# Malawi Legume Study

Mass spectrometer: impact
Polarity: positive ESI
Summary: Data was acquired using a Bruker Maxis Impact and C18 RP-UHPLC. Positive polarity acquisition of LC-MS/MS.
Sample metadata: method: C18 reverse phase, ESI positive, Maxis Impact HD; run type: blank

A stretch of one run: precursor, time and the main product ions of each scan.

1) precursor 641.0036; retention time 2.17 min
m/z 190.976[27]; 206.933[29]; 232.938[30]; 258.082[41]; 372.396[39]; 391.287[28]; 493.225[29]; 493.971[28]; 527.997[38]; 532.456[29]; 542.643[27]; 574.805[35]; 602.009[71]; 641.005[100]

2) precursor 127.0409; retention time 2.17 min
m/z 84.042[5]; 84.960[19]; 102.970[16]; 109.029[6]; 120.987[4]; 127.038[100]

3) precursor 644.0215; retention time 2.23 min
m/z 295.223[34]; 308.983[33]; 311.950[35]; 515.149[25]; 522.517[28]; 582.025[40]; 587.988[47]; 591.058[25]; 602.032[56]; 603.031[27]; 617.968[40]; 622.039[25]; 641.005[100]; 641.490[51]

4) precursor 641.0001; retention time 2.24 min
m/z 127.114[31]; 133.087[27]; 197.032[29]; 219.953[23]; 308.715[37]; 314.923[27]; 354.948[25]; 395.968[24]; 417.977[30]; 558.920[26]; 602.015[34]; 622.060[28]; 638.031[33]; 641.002[100]

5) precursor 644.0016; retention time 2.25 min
m/z 264.326[2]; 264.927[2]; 317.685[3]; 332.982[2]; 348.061[3]; 462.064[2]; 497.367[2]; 515.576[3]; 520.675[3]; 602.035[9]; 622.034[4]; 641.009[23]; 642.010[4]; 644.011[100]

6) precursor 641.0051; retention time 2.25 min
m/z 192.995[34]; 204.028[24]; 273.951[29]; 284.996[33]; 345.333[26]; 352.045[31]; 409.464[39]; 502.029[40]; 517.992[28]; 547.266[30]; 581.085[25]; 602.027[60]; 603.879[28]; 641.002[100]

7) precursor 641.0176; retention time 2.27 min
m/z 216.028[26]; 281.013[30]; 299.061[26]; 390.169[27]; 411.073[28]; 443.417[25]; 467.700[28]; 474.109[25]; 517.451[34]; 533.003[23]; 541.807[25]; 567.726[32]; 602.027[100]; 622.008[32]

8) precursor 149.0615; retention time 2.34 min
m/z 97.994[11]; 99.004[11]; 105.029[6]; 105.044[7]; 117.012[5]; 122.016[8]; 127.016[15]; 130.089[9]; 131.993[9]; 149.061[100]

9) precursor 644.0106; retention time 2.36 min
m/z 105.033[3]; 229.930[4]; 396.473[3]; 430.927[3]; 518.004[4]; 554.417[3]; 582.018[3]; 595.975[3]; 602.026[8]; 622.041[3]; 640.953[3]; 641.011[10]; 641.503[6]; 644.010[100]

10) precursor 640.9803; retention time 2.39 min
m/z 198.055[22]; 297.727[28]; 299.846[37]; 338.931[22]; 372.955[30]; 409.100[23]; 477.994[22]; 501.844[25]; 518.008[22]; 540.003[22]; 570.890[23]; 602.014[100]; 622.024[47]; 637.963[34]

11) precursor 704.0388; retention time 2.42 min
m/z 147.090[12]; 329.087[8]; 344.919[8]; 397.946[8]; 466.063[8]; 497.971[8]; 514.925[10]; 543.045[8]; 558.948[8]; 566.081[9]; 603.857[8]; 621.929[8]; 622.036[19]; 644.007[100]

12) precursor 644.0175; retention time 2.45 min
m/z 87.040[2]; 147.110[2]; 265.921[3]; 320.878[3]; 468.159[3]; 483.063[3]; 522.412[3]; 585.021[4]; 602.011[5]; 602.054[3]; 611.998[2]; 641.004[14]; 641.512[6]; 644.009[100]

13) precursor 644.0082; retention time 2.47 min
m/z 180.983[6]; 324.025[6]; 337.205[8]; 341.155[8]; 461.964[7]; 493.725[6]; 534.100[5]; 566.248[6]; 601.958[5]; 602.013[7]; 622.023[6]; 641.009[14]; 641.497[9]; 644.009[100]

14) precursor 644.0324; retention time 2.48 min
m/z 264.933[36]; 281.071[27]; 329.960[33]; 329.990[30]; 341.100[35]; 436.926[30]; 496.942[47]; 499.983[26]; 548.999[33]; 587.980[32]; 602.025[100]; 635.835[40]; 641.014[31]; 641.522[34]

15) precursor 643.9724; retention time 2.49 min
m/z 177.110[21]; 237.927[15]; 272.982[18]; 284.851[15]; 302.878[16]; 337.937[15]; 437.127[20]; 448.968[17]; 535.005[17]; 555.047[18]; 602.033[52]; 628.544[17]; 641.005[100]; 641.515[15]

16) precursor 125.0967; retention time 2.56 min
m/z 79.056[9]; 84.959[100]; 102.925[8]; 102.969[40]; 107.084[9]; 109.027[6]; 110.033[11]; 120.979[20]; 125.096[8]

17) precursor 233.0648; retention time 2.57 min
m/z 81.069[78]; 101.060[69]; 107.963[50]; 109.066[53]; 128.043[50]; 163.002[61]; 192.980[67]; 195.023[69]; 206.048[53]; 207.027[58]; 208.969[100]; 209.044[53]; 211.038[86]; 211.932[72]

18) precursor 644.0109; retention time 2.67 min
m/z 112.992[4]; 129.104[4]; 251.886[4]; 259.026[4]; 313.947[4]; 479.906[4]; 487.736[4]; 514.915[4]; 602.026[4]; 617.061[3]; 622.027[3]; 641.006[11]; 641.499[6]; 644.008[100]

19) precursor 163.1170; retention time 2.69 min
m/z 79.049[82]; 84.960[63]; 95.009[95]; 107.064[79]; 116.956[79]; 118.940[76]; 133.063[66]; 136.078[68]; 148.056[68]; 149.065[100]; 150.978[58]; 151.045[74]; 152.978[50]; 153.041[82]

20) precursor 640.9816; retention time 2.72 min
m/z 89.056[54]; 186.964[52]; 193.973[78]; 216.966[48]; 217.122[61]; 282.010[59]; 307.981[67]; 331.975[54]; 335.164[52]; 413.189[54]; 448.882[67]; 586.991[61]; 601.987[100]; 602.032[50]

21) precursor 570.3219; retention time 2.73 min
m/z 87.045[14]; 115.045[14]; 133.080[16]; 139.079[13]; 210.903[16]; 226.078[14]; 298.939[15]; 370.031[13]; 385.233[24]; 437.187[15]; 494.704[20]; 509.155[13]; 567.626[28]; 570.318[100]

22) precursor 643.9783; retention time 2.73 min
m/z 86.101[46]; 149.050[38]; 185.948[38]; 210.919[38]; 301.082[34]; 311.071[52]; 317.022[38]; 359.917[39]; 384.183[37]; 460.953[35]; 498.805[34]; 547.883[51]; 602.023[73]; 641.013[100]

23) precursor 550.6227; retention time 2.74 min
m/z 90.061[4]; 133.082[4]; 177.114[7]; 234.906[5]; 298.349[10]; 299.315[4]; 300.031[5]; 392.975[4]; 408.928[4]; 467.528[6]; 525.778[4]; 547.339[5]; 548.341[6]; 550.626[100]

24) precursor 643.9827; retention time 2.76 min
m/z 280.020[29]; 290.974[32]; 309.955[32]; 393.988[34]; 474.852[24]; 515.044[25]; 526.007[27]; 546.740[29]; 571.025[28]; 602.025[100]; 603.024[29]; 641.005[93]; 641.536[39]; 642.227[30]

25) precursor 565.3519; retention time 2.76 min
m/z 84.063[66]; 89.061[88]; 196.031[55]; 243.919[53]; 364.297[52]; 407.060[57]; 434.996[64]; 446.540[62]; 449.206[53]; 464.988[55]; 518.913[53]; 547.319[67]; 548.340[100]; 549.327[66]

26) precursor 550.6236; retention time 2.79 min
m/z 185.118[3]; 240.011[3]; 261.044[3]; 289.058[3]; 298.351[12]; 299.345[4]; 325.190[4]; 390.012[3]; 406.281[4]; 428.013[3]; 451.021[4]; 528.950[4]; 542.175[3]; 550.630[100]

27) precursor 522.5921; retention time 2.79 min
m/z 240.118[7]; 246.090[9]; 282.014[9]; 293.029[9]; 298.343[10]; 317.146[7]; 324.910[12]; 334.996[12]; 375.962[7]; 380.387[10]; 388.800[8]; 452.127[10]; 506.087[8]; 522.600[100]

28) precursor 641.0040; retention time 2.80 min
m/z 149.013[25]; 225.994[22]; 295.998[24]; 338.112[26]; 383.706[33]; 499.157[23]; 500.345[23]; 500.878[27]; 508.893[22]; 518.006[32]; 602.024[66]; 603.021[37]; 606.967[27]; 640.999[100]

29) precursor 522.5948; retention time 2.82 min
m/z 192.025[6]; 219.037[7]; 270.315[11]; 277.212[5]; 306.171[5]; 310.028[5]; 355.141[6]; 367.008[6]; 385.191[6]; 416.176[6]; 456.042[6]; 462.063[5]; 476.987[5]; 522.599[100]

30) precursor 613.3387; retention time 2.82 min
m/z 149.062[7]; 207.074[7]; 229.076[8]; 247.106[9]; 335.174[8]; 423.487[8]; 447.974[7]; 459.071[10]; 477.246[10]; 510.579[8]; 553.159[10]; 559.028[11]; 578.404[7]; 613.347[100]

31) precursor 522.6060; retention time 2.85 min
m/z 146.057[6]; 177.028[6]; 213.033[5]; 219.071[5]; 287.085[5]; 298.337[5]; 315.153[6]; 337.018[6]; 399.773[7]; 402.912[6]; 428.079[5]; 430.424[5]; 513.978[5]; 522.599[100]

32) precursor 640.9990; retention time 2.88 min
m/z 83.022[37]; 155.084[37]; 246.082[44]; 300.063[40]; 309.172[39]; 373.931[48]; 406.130[43]; 407.966[37]; 455.132[44]; 542.008[47]; 602.031[92]; 622.036[65]; 632.126[40]; 641.000[100]

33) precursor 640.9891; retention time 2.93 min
m/z 220.963[32]; 244.082[31]; 276.925[37]; 286.937[33]; 327.223[48]; 346.659[37]; 400.001[37]; 447.379[52]; 452.933[31]; 475.406[33]; 518.006[60]; 561.487[37]; 602.025[100]; 635.336[38]

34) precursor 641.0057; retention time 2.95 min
m/z 109.846[45]; 283.088[51]; 320.938[52]; 383.954[41]; 437.471[46]; 450.317[46]; 519.975[44]; 535.065[46]; 574.499[41]; 597.428[45]; 602.023[100]; 622.043[61]; 631.303[39]; 641.002[90]

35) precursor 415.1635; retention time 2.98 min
m/z 90.975[9]; 129.112[13]; 130.931[9]; 205.039[9]; 219.019[11]; 245.070[31]; 247.006[9]; 263.077[100]; 264.089[14]; 275.083[11]; 390.004[10]; 391.087[10]; 413.237[12]; 415.164[65]

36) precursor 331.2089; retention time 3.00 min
m/z 149.061[15]; 188.978[5]; 189.052[4]; 245.070[6]; 260.966[5]; 267.070[5]; 281.075[5]; 288.194[5]; 292.807[5]; 313.141[7]; 326.200[5]; 329.184[7]; 329.249[5]; 331.211[100]

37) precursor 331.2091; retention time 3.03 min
m/z 81.072[3]; 87.042[3]; 105.031[4]; 149.061[13]; 150.073[3]; 161.057[3]; 165.987[3]; 216.097[3]; 225.110[3]; 247.084[3]; 290.949[3]; 318.013[2]; 329.192[13]; 331.209[100]

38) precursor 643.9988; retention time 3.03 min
m/z 429.033[17]; 493.004[17]; 549.033[21]; 561.935[21]; 588.531[20]; 602.022[22]; 617.965[17]; 622.027[17]; 630.456[23]; 638.623[18]; 641.009[100]; 641.513[23]; 641.964[16]; 642.279[17]

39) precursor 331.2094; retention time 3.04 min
m/z 104.067[4]; 149.060[16]; 150.060[4]; 161.086[3]; 220.088[3]; 238.125[5]; 247.088[5]; 285.099[4]; 296.358[4]; 317.133[4]; 318.052[4]; 321.898[3]; 329.197[15]; 331.210[100]

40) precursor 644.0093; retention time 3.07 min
m/z 197.127[6]; 249.017[5]; 338.916[6]; 343.283[5]; 372.948[5]; 425.991[5]; 440.943[6]; 478.480[6]; 489.941[6]; 518.941[6]; 582.022[7]; 638.811[6]; 640.997[14]; 644.015[100]

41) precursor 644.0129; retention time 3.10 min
m/z 230.117[11]; 289.941[10]; 324.010[8]; 360.986[9]; 424.142[11]; 486.508[9]; 543.266[9]; 552.088[11]; 570.518[11]; 602.038[16]; 641.004[29]; 641.356[17]; 641.508[18]; 644.008[100]

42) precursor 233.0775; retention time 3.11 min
m/z 97.099[6]; 123.080[11]; 140.003[5]; 157.122[8]; 158.931[7]; 164.931[7]; 197.148[7]; 205.014[13]; 215.026[6]; 228.973[6]; 233.077[100]

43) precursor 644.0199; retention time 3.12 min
m/z 140.069[10]; 252.981[12]; 256.934[8]; 392.036[12]; 424.140[8]; 438.390[10]; 458.002[11]; 524.196[12]; 567.465[11]; 602.020[28]; 641.007[44]; 641.364[9]; 641.517[19]; 644.011[100]

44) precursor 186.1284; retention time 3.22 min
m/z 81.025[8]; 93.046[11]; 96.019[10]; 119.037[10]; 119.977[8]; 137.059[12]; 145.077[8]; 145.103[27]; 150.070[10]; 163.003[9]; 163.116[100]; 181.125[71]; 182.123[9]; 183.058[9]

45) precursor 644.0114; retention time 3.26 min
m/z 88.050[10]; 270.979[6]; 281.088[7]; 301.044[8]; 343.165[8]; 420.912[8]; 450.821[7]; 509.011[8]; 525.313[9]; 548.593[7]; 580.336[7]; 602.022[14]; 641.004[19]; 644.010[100]

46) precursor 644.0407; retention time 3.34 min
m/z 133.067[52]; 160.107[49]; 232.922[48]; 299.170[45]; 357.145[52]; 449.220[45]; 454.141[43]; 494.110[46]; 543.098[46]; 578.778[43]; 602.015[100]; 631.720[51]; 641.021[65]; 641.942[46]

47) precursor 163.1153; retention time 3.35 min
m/z 93.068[25]; 95.015[24]; 107.068[29]; 119.018[38]; 120.037[28]; 137.056[77]; 137.985[42]; 138.042[40]; 138.986[53]; 140.062[43]; 145.106[35]; 146.061[20]; 149.066[100]; 159.989[35]

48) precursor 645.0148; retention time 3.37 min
m/z 120.083[55]; 165.808[57]; 223.056[49]; 228.969[55]; 233.099[49]; 285.174[58]; 293.976[55]; 297.087[51]; 301.041[55]; 333.961[51]; 337.104[98]; 358.364[55]; 479.767[53]; 645.017[100]

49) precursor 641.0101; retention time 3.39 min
m/z 239.127[49]; 255.892[63]; 326.967[58]; 346.201[54]; 372.835[54]; 403.158[59]; 420.675[63]; 461.035[58]; 468.897[56]; 523.236[53]; 528.030[54]; 530.975[73]; 574.430[53]; 602.019[100]

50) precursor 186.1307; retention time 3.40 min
m/z 75.026[6]; 79.019[5]; 101.984[4]; 121.067[9]; 127.092[9]; 145.106[11]; 163.088[5]; 163.115[100]; 164.115[6]; 165.123[6]; 181.018[7]; 181.125[31]; 182.130[8]; 186.132[17]

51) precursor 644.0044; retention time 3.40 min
m/z 243.138[6]; 251.085[9]; 328.226[6]; 399.098[7]; 403.064[8]; 481.732[7]; 548.549[7]; 549.585[8]; 571.283[6]; 593.717[12]; 602.048[7]; 627.920[9]; 641.003[27]; 644.012[100]

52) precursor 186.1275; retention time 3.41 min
m/z 75.023[8]; 77.005[6]; 79.022[8]; 93.035[6]; 93.069[6]; 126.053[6]; 144.046[6]; 144.920[6]; 145.105[25]; 163.116[100]; 164.115[11]; 181.012[9]; 181.125[65]; 182.130[8]

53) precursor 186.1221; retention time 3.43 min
m/z 75.027[5]; 83.052[7]; 84.960[10]; 93.038[12]; 107.051[13]; 126.100[5]; 127.095[9]; 132.047[6]; 145.102[15]; 162.002[6]; 163.001[11]; 163.115[100]; 181.105[8]; 181.127[41]

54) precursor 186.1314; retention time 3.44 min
m/z 75.027[17]; 79.019[19]; 126.031[5]; 127.094[9]; 145.100[27]; 160.063[5]; 163.115[100]; 164.118[22]; 165.118[6]; 174.097[5]; 181.087[5]; 181.125[97]; 182.125[6]; 186.131[19]

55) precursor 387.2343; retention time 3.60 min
m/z 164.083[3]; 165.088[4]; 193.148[3]; 215.060[3]; 228.041[3]; 336.070[3]; 337.897[3]; 339.886[3]; 343.139[5]; 347.148[4]; 380.914[4]; 384.938[4]; 385.232[7]; 387.238[100]

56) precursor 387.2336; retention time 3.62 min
m/z 125.057[4]; 134.019[5]; 163.113[5]; 190.963[4]; 247.056[4]; 326.040[4]; 346.989[4]; 348.980[4]; 369.210[4]; 378.715[4]; 384.072[4]; 385.202[7]; 385.243[7]; 387.235[100]

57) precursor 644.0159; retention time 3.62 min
m/z 141.063[7]; 151.005[8]; 237.084[7]; 248.930[8]; 249.054[6]; 324.021[9]; 400.811[6]; 444.060[7]; 542.017[7]; 574.773[7]; 586.125[8]; 602.020[11]; 610.605[8]; 644.011[100]

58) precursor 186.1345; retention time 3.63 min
m/z 75.026[9]; 79.021[6]; 84.958[8]; 93.035[8]; 126.054[6]; 127.101[9]; 145.102[12]; 151.052[5]; 163.116[100]; 164.113[10]; 174.075[5]; 181.125[51]; 182.124[8]; 186.133[15]

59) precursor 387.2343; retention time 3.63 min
m/z 144.078[6]; 173.003[7]; 205.135[11]; 219.057[6]; 219.164[8]; 253.108[7]; 257.015[10]; 325.172[6]; 330.366[8]; 368.021[10]; 371.250[9]; 378.360[8]; 385.231[12]; 387.239[100]

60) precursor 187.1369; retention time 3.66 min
m/z 75.026[9]; 79.019[7]; 93.037[21]; 95.015[6]; 118.985[6]; 127.094[26]; 145.105[31]; 159.030[5]; 163.114[72]; 164.115[11]; 165.111[6]; 181.126[100]; 182.125[14]; 183.120[9]

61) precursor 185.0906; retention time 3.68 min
m/z 75.027[11]; 83.087[7]; 114.969[6]; 116.008[6]; 125.056[12]; 139.088[6]; 143.997[12]; 145.104[18]; 161.107[9]; 163.116[100]; 171.053[7]; 181.048[6]; 181.125[53]; 182.063[6]

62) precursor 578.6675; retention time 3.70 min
m/z 130.045[4]; 156.036[7]; 159.094[4]; 183.034[6]; 290.018[5]; 297.899[5]; 328.386[4]; 380.170[5]; 453.501[5]; 475.722[6]; 513.028[5]; 530.887[4]; 576.319[10]; 578.663[100]

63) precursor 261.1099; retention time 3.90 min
m/z 125.004[4]; 149.139[4]; 171.012[3]; 173.079[3]; 218.769[4]; 231.112[3]; 233.070[4]; 237.952[3]; 261.110[100]

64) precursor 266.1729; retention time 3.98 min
m/z 140.996[6]; 162.117[13]; 163.021[9]; 187.135[9]; 190.961[9]; 199.062[8]; 209.117[10]; 212.098[7]; 215.005[9]; 219.174[7]; 220.188[10]; 221.154[21]; 266.174[100]

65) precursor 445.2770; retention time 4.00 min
m/z 99.117[3]; 147.068[3]; 176.036[3]; 229.033[3]; 247.025[3]; 315.146[3]; 330.156[4]; 331.216[4]; 348.014[4]; 348.147[3]; 399.014[3]; 425.007[3]; 432.517[3]; 445.276[100]

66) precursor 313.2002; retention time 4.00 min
m/z 82.072[28]; 84.959[19]; 124.089[20]; 149.059[100]; 193.073[25]; 203.059[21]; 219.095[25]; 220.075[22]; 256.923[20]; 271.156[30]; 304.064[19]; 306.159[21]; 311.150[24]; 311.193[25]

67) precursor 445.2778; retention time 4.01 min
m/z 201.004[2]; 209.044[3]; 272.991[3]; 283.012[2]; 283.134[4]; 313.119[2]; 379.963[3]; 394.949[4]; 397.472[2]; 402.950[2]; 411.195[3]; 411.321[3]; 443.203[3]; 445.279[100]

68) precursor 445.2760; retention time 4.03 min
m/z 121.026[5]; 142.949[5]; 158.030[4]; 163.110[4]; 216.087[5]; 232.024[4]; 353.195[7]; 395.012[6]; 402.139[4]; 411.021[4]; 420.007[5]; 424.295[5]; 443.309[7]; 445.275[100]

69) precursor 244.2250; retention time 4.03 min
m/z 88.075[14]; 149.129[15]; 181.005[15]; 194.930[13]; 203.019[14]; 214.007[14]; 214.993[15]; 222.009[13]; 226.189[25]; 226.219[100]; 228.088[13]; 228.234[25]; 231.140[15]; 244.227[65]

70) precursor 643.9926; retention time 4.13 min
m/z 187.154[48]; 193.161[38]; 257.102[35]; 323.155[43]; 333.720[33]; 357.229[34]; 370.038[34]; 391.235[48]; 436.948[35]; 459.941[42]; 621.152[35]; 641.001[100]; 641.467[33]; 641.863[48]

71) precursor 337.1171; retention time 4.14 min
m/z 80.946[47]; 87.081[37]; 180.140[100]; 198.150[39]; 235.085[43]; 238.096[36]; 239.120[44]; 247.168[54]; 257.068[59]; 298.232[37]; 311.993[54]; 312.914[37]; 325.001[46]; 335.220[57]

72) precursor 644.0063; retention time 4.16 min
m/z 151.115[13]; 163.027[12]; 209.120[10]; 217.024[10]; 281.071[11]; 283.125[11]; 317.075[15]; 323.053[11]; 324.091[15]; 418.924[11]; 434.211[10]; 640.918[10]; 641.018[13]; 644.009[100]

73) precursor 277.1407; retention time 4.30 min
m/z 95.081[8]; 125.134[7]; 149.025[6]; 177.044[8]; 177.061[7]; 190.967[5]; 193.971[5]; 201.118[7]; 204.956[6]; 219.930[6]; 233.014[7]; 233.970[5]; 254.956[13]; 277.143[100]

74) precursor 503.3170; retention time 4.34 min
m/z 117.094[11]; 118.088[9]; 166.092[9]; 182.994[9]; 321.982[9]; 340.782[12]; 350.145[9]; 370.167[11]; 397.235[9]; 434.952[9]; 438.035[13]; 477.120[10]; 491.941[12]; 503.318[100]

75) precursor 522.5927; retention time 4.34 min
m/z 86.097[3]; 139.023[3]; 155.017[3]; 183.099[3]; 216.994[3]; 267.076[3]; 270.315[7]; 275.117[3]; 298.353[12]; 341.305[4]; 352.123[3]; 448.068[3]; 487.200[3]; 522.599[100]

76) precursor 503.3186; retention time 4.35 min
m/z 89.059[2]; 99.120[3]; 123.042[2]; 134.089[3]; 144.079[3]; 175.136[3]; 233.179[2]; 325.138[3]; 405.031[3]; 427.149[3]; 448.911[2]; 500.248[3]; 501.232[4]; 503.319[100]

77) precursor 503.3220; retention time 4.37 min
m/z 97.099[3]; 115.079[3]; 117.092[3]; 141.094[4]; 144.076[3]; 221.138[3]; 283.047[3]; 283.177[3]; 361.279[3]; 451.250[3]; 480.513[3]; 483.397[3]; 501.333[3]; 503.321[100]

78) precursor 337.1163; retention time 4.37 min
m/z 142.997[64]; 194.033[70]; 211.099[68]; 222.011[55]; 225.037[79]; 257.046[64]; 289.129[72]; 300.088[64]; 307.020[64]; 312.002[57]; 313.999[77]; 321.002[79]; 321.172[62]; 335.224[100]

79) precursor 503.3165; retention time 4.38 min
m/z 113.059[3]; 123.076[8]; 129.097[4]; 133.082[3]; 153.128[3]; 188.090[3]; 308.032[3]; 395.122[3]; 475.959[3]; 483.141[3]; 483.357[3]; 490.060[3]; 501.294[3]; 503.319[100]

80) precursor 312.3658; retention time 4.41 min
m/z 121.071[7]; 153.094[7]; 187.170[9]; 219.963[5]; 235.200[5]; 248.059[7]; 257.126[7]; 260.114[8]; 267.103[5]; 269.104[7]; 277.067[7]; 305.147[6]; 310.179[5]; 312.365[100]

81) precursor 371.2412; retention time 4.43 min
m/z 145.028[7]; 147.067[5]; 173.064[5]; 185.989[6]; 187.079[6]; 207.213[5]; 273.337[5]; 291.130[6]; 307.000[7]; 339.174[6]; 352.219[6]; 365.265[6]; 369.195[6]; 371.237[100]

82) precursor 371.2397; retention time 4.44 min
m/z 268.261[4]; 271.946[3]; 291.056[3]; 296.133[4]; 325.148[3]; 328.697[3]; 337.226[4]; 347.997[3]; 348.727[3]; 349.004[3]; 355.961[3]; 357.439[4]; 358.019[6]; 371.242[100]

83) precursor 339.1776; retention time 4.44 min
m/z 83.011[5]; 132.003[4]; 133.101[11]; 161.061[5]; 201.086[4]; 213.004[4]; 322.247[4]; 323.241[4]; 337.104[100]; 337.144[4]

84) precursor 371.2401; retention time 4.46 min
m/z 156.986[5]; 169.156[5]; 170.936[7]; 175.157[5]; 234.118[5]; 280.999[6]; 288.992[11]; 319.243[6]; 329.146[6]; 340.008[7]; 354.009[5]; 358.014[12]; 360.016[6]; 371.240[100]

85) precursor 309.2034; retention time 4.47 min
m/z 123.079[7]; 138.007[10]; 143.031[8]; 153.132[7]; 178.076[7]; 182.152[7]; 245.236[7]; 251.157[7]; 259.125[9]; 263.148[8]; 284.115[7]; 293.211[13]; 307.183[23]; 309.202[100]

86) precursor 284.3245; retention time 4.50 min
m/z 83.086[64]; 105.037[79]; 129.095[100]; 166.015[64]; 171.948[72]; 185.077[92]; 201.165[90]; 236.133[92]; 245.077[64]; 245.151[92]; 251.189[77]; 258.929[64]; 260.942[90]; 264.274[92]

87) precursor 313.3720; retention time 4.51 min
m/z 105.031[23]; 123.128[28]; 149.061[100]; 149.130[17]; 157.099[25]; 157.126[18]; 168.108[16]; 250.190[19]; 263.084[21]; 279.234[20]; 280.266[19]; 293.211[21]; 311.243[20]; 311.698[27]

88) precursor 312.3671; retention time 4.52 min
m/z 83.090[4]; 107.049[4]; 123.123[4]; 149.059[14]; 165.022[3]; 205.089[4]; 223.051[4]; 246.959[5]; 261.039[5]; 286.124[4]; 292.128[4]; 293.191[6]; 310.136[4]; 312.363[100]

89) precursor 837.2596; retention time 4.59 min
m/z 129.059[7]; 347.111[12]; 468.997[7]; 477.963[8]; 513.153[9]; 580.519[7]; 583.185[8]; 601.206[8]; 699.873[8]; 718.552[7]; 722.216[7]; 749.222[8]; 797.042[8]; 837.261[100]

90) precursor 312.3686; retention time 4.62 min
m/z 104.970[5]; 111.078[3]; 149.061[17]; 161.105[4]; 189.154[4]; 201.128[4]; 208.963[4]; 214.986[4]; 226.037[4]; 251.213[4]; 285.938[4]; 293.151[5]; 294.151[3]; 312.364[100]

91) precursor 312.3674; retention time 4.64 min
m/z 95.087[3]; 134.029[3]; 141.089[4]; 149.059[10]; 149.103[6]; 166.173[4]; 179.104[3]; 191.029[4]; 245.958[5]; 278.223[4]; 289.114[4]; 301.004[4]; 310.284[5]; 312.364[100]
